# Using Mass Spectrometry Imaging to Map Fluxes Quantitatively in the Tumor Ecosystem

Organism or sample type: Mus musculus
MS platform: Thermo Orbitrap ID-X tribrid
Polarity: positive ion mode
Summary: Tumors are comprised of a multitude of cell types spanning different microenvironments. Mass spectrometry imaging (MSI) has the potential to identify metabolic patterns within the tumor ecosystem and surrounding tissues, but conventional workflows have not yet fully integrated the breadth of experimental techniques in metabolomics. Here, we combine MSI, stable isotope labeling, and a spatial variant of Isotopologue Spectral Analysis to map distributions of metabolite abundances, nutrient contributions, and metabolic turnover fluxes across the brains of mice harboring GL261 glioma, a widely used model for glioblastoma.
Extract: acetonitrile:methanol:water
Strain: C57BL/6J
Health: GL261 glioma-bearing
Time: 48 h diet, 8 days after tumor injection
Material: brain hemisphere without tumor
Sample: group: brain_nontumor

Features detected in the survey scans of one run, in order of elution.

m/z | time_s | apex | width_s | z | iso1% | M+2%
132.056 | 433 | 7.4e3 | 51 | - | - | -
478.999 | 433 | 7.2e3 | 9 | - | - | -
433.887 | 433 | 6.9e3 | 15 | - | - | -
381.022 | 433 | 6.8e3 | 9 | - | - | -
188.070 | 433 | 6.8e3 | 11 | - | - | -
198.076 | 433 | 6.0e3 | 9 | - | - | -
545.987 | 433 | 5.9e3 | 11 | - | - | -
600.922 | 433 | 5.8e3 | 13 | - | - | -
655.857 | 433 | 5.8e3 | 13 | - | - | -
144.031 | 433 | 5.7e3 | 11 | - | - | -
160.097 | 433 | 5.0e3 | 24 | - | - | -
107.009 | 433 | 2.9e3 | 8 | - | - | -
247.129 | 435 | 3.0e4 | 9 | - | - | -
428.024 | 435 | 2.2e4 | 11 | - | - | -
438.842 | 435 | 6.7e3 | 15 | - | - | -
120.966 | 435 | 6.7e3 | 24 | - | - | -
282.118 | 435 | 6.1e3 | 13 | - | - | -
230.102 | 435 | 5.0e3 | 7 | - | - | -
101.071 | 435 | 4.5e3 | 28 | - | - | -
317.990 | 435 | 4.4e3 | 15 | - | - | -
855.066 | 435 | 4.0e3 | 7 | - | - | -
642.878 | 435 | 2.8e3 | 9 | - | - | -
127.073 | 437 | 3.8e4 | 41 | - | - | -
335.074 | 437 | 2.5e4 | 11 | - | - | -
450.019 | 437 | 1.9e4 | 13 | - | - | -
384.150 | 437 | 1.3e4 | 11 | - | - | -
121.086 | 437 | 1.0e4 | 17 | - | - | -
639.125 | 437 | 9.9e3 | 11 | - | - | -
567.970 | 437 | 6.8e3 | 11 | - | - | -
123.080 | 437 | 6.7e3 | 15 | - | - | -
654.771 | 437 | 6.6e3 | 13 | - | - | -
88.076 | 437 | 6.4e3 | 21 | - | - | -
519.869 | 437 | 5.8e3 | 17 | - | - | -
248.088 | 437 | 5.6e3 | 9 | - | - | -
276.144 | 437 | 5.5e3 | 73 | - | - | -
152.071 | 437 | 5.2e3 | 32 | - | - | -
206.154 | 437 | 5.0e3 | 13 | - | - | -
488.003 | 437 | 4.4e3 | 9 | - | - | -
372.046 | 437 | 4.2e3 | 9 | - | - | -
214.099 | 437 | 4.1e3 | 44 | - | - | -
788.955 | 437 | 4.0e3 | 8 | - | - | -
524.927 | 437 | 3.8e3 | 15 | - | - | -
158.961 | 437 | 3.6e3 | 32 | - | - | -
403.004 | 437 | 3.0e3 | 9 | - | - | -
112.051 | 438 | 4.2e4 | 19 | - | - | -
138.091 | 438 | 2.0e4 | 26 | - | - | -
147.121 | 438 | 1.9e4 | 7 | - | - | -
92.035 | 438 | 1.2e4 | 11 | - | - | -
97.028 | 438 | 1.1e4 | 13 | - | - | -
422.979 | 438 | 1.1e4 | 19 | - | - | -
735.573 | 438 | 1.0e4 | 19 | 1 | 36 | -
103.075 | 438 | 7.3e3 | 19 | - | - | -
465.079 | 438 | 7.3e3 | 11 | - | - | -
104.107 | 438 | 5.8e3 | 15 | - | - | -
258.106 | 438 | 3.8e3 | 17 | - | - | -
162.076 | 438 | 3.6e3 | 46 | - | - | -
217.107 | 438 | 2.6e3 | 15 | - | - | -
299.970 | 440 | 2.9e4 | 24 | - | - | -
401.918 | 440 | 1.3e4 | 15 | - | - | -
358.876 | 440 | 1.1e4 | 21 | - | - | -
396.861 | 440 | 9.5e3 | 15 | - | - | -
316.895 | 440 | 8.9e3 | 19 | - | - | -
219.097 | 440 | 7.7e3 | 7 | - | - | -
439.903 | 440 | 6.9e3 | 22 | - | - | -
172.116 | 440 | 6.0e3 | 69 | - | - | -
253.008 | 440 | 6.0e3 | 7 | - | - | -
118.065 | 440 | 5.3e3 | 49 | - | - | -
343.012 | 440 | 5.1e3 | 15 | - | - | -
171.149 | 440 | 4.7e3 | 53 | - | - | -
221.077 | 440 | 4.4e3 | 19 | - | - | -
185.070 | 440 | 3.9e3 | 7 | - | - | -
205.082 | 440 | 3.6e3 | 7 | - | - | -
146.116 | 442 | 5.4e4 | 11 | - | - | -
256.928 | 442 | 1.5e4 | 22 | - | - | -
146.116 | 442 | 1.4e4 | 17 | - | - | -
220.004 | 442 | 8.9e3 | 21 | - | - | -
132.102 | 442 | 8.8e3 | 30 | - | - | -
106.052 | 442 | 7.2e3 | 28 | - | - | -
293.084 | 442 | 6.6e3 | 7 | - | - | -
359.937 | 442 | 5.1e3 | 9 | - | - | -
418.842 | 442 | 4.0e3 | 13 | - | - | -
168.069 | 442 | 2.9e3 | 11 | - | - | -
142.086 | 442 | 2.8e3 | 57 | - | - | -
195.088 | 442 | 2.8e3 | 11 | - | - | -
88.047 | 442 | 2.1e3 | 13 | - | - | -
216.087 | 444 | 4.1e4 | 9 | - | - | -
321.952 | 444 | 1.1e4 | 13 | - | - | -
102.055 | 444 | 1.1e4 | 15 | - | - | -
176.962 | 444 | 1.0e4 | 11 | - | - | -
281.030 | 444 | 8.8e3 | 9 | - | - | -
278.910 | 444 | 8.6e3 | 15 | - | - | -
179.049 | 444 | 6.8e3 | 13 | - | - | -
131.053 | 444 | 6.8e3 | 25 | - | - | -
182.190 | 444 | 5.6e3 | 32 | - | - | -
402.056 | 444 | 5.5e3 | 7 | - | - | -
422.122 | 444 | 5.4e3 | 7 | - | - | -
365.010 | 444 | 4.8e3 | 7 | - | - | -
74.060 | 444 | 3.9e3 | 23 | - | - | -
117.147 | 444 | 2.2e3 | 7 | - | - | -
262.051 | 446 | 4.4e4 | 15 | - | - | -
